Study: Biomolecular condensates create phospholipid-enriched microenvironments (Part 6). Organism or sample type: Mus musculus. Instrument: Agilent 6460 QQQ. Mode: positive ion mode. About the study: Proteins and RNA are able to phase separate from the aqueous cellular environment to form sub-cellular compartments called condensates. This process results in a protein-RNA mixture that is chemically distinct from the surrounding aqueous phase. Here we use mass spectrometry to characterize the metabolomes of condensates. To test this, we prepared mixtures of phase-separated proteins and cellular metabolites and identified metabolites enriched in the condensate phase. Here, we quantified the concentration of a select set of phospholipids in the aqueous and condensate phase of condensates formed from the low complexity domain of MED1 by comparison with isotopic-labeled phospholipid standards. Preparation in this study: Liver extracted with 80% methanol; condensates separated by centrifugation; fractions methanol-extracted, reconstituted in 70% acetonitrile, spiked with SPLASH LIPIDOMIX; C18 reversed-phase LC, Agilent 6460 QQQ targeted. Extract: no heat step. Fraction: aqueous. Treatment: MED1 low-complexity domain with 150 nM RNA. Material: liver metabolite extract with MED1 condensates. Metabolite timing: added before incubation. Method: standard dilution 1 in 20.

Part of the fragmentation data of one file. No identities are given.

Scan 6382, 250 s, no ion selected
+++, >30%: 575.5000

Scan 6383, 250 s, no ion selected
+++, >30%: 346.3000

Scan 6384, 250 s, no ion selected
+++, >30%: 184.1000

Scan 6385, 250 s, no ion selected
+++, >30%: 184.1000

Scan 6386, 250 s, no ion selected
+++, >30%: 551.5000

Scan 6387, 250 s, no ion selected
+++, >30%: 549.5000

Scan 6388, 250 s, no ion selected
+++, >30%: 184.1000

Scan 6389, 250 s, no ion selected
+++, >30%: 184.1000

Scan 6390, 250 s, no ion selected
+++, >30%: 184.1000

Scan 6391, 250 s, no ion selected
+++, >30%: 184.1000

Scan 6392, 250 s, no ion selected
+++, >30%: 184.1000

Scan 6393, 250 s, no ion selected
+++, >30%: 346.3000
